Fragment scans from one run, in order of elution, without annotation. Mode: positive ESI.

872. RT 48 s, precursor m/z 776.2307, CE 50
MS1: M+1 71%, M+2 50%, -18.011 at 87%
                  Mass  RelativeIntensity [%]
---------------------------------------------
               91.0572                   64.0
              149.0454                   45.6
              225.0440                  100.0
              268.9797                   50.0
              281.0523                   59.7
              285.0101                   85.4
              299.0618                   94.6
              300.0615                   49.2
              341.0172                   47.2
              355.0705                   96.5
              359.0269                   65.0

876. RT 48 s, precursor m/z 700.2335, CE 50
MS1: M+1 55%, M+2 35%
                  Mass  RelativeIntensity [%]
---------------------------------------------
              149.0452                   48.7
              207.0319                   42.7
              225.0439                   90.7
              281.0523                   47.0
              285.0108                  100.0
              299.0629                   61.4
              355.0695                   57.3
              678.6867                   47.9

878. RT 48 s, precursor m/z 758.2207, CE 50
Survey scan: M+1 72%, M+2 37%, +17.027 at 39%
                  Mass  RelativeIntensity [%]
---------------------------------------------
               91.0573                   48.7
              149.0455                   90.2
              225.0425                   57.9
              281.0514                   34.4
              285.0074                   28.7
              299.0622                  100.0
              344.9756                   26.7
              359.0302                   47.7
              365.8733                   29.6
              753.9664                   27.4

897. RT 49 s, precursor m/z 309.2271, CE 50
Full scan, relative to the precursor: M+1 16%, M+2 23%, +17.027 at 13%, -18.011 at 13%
                  Mass  RelativeIntensity [%]
---------------------------------------------
               59.0493                   71.7
               70.0653                   38.6
               84.0684                   33.9
               89.0907                   28.1
               97.0761                  100.0
              105.0689                   39.2
              150.0906                   56.8

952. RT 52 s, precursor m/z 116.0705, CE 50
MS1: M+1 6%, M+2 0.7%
                  Mass  RelativeIntensity [%]
---------------------------------------------
               70.0651                  100.0
              116.0706                   19.2

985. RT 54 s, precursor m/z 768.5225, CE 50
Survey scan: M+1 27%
                  Mass  RelativeIntensity [%]
---------------------------------------------
               86.0965                   89.7
              169.1352                   29.0
              183.1497                  100.0
              211.1444                  100.0
              229.1552                   73.4
              231.1712                   31.9
              432.9289                   31.1
              684.2592                   27.5

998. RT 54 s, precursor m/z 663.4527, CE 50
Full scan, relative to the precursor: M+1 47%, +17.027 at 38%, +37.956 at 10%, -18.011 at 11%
                  Mass  RelativeIntensity [%]
---------------------------------------------
               70.0651                   11.2
               91.0545                    4.4
              251.0463                   16.8
              327.0780                   66.3
              383.1402                   33.3
              439.2040                   39.8
              495.2656                  100.0
              551.3289                   17.8

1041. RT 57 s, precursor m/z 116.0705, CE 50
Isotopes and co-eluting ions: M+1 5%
                  Mass  RelativeIntensity [%]
---------------------------------------------
               70.0650                  100.0
              116.0705                   19.2

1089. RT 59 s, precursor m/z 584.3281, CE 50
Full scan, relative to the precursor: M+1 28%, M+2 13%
                  Mass  RelativeIntensity [%]
---------------------------------------------
               70.0649                  100.0
               86.0964                   73.4
              128.1472                   13.6
              195.0344                   12.9

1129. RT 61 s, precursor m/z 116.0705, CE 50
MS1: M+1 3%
                  Mass  RelativeIntensity [%]
---------------------------------------------
               70.0651                  100.0
              116.0706                   18.9

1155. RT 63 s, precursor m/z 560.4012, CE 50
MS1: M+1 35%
                  Mass  RelativeIntensity [%]
---------------------------------------------
               70.0652                  100.0
               72.0809                   59.8
               86.0962                   56.3
              159.0749                   64.6
              410.6706                   49.9
              556.4543                   52.9

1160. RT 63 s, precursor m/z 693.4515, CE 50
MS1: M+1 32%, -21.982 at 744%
                  Mass  RelativeIntensity [%]
---------------------------------------------
              104.5063                   13.0
              122.4195                   13.7
              168.6623                   11.7
              177.4051                   12.5
              198.3615                   13.3
              228.3716                   28.2
              228.4180                  100.0
              228.4696                   19.4
              228.5179                   15.0
              350.2064                   68.7
              366.2372                   35.8
              422.0716                   15.7

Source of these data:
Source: Escherichia coli
Mass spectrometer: Thermo Orbitrap Exploris 240
Sample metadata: strain: clinical isolate; time: 4 h; material: culture supernatant; dose: 4x MIC
Study: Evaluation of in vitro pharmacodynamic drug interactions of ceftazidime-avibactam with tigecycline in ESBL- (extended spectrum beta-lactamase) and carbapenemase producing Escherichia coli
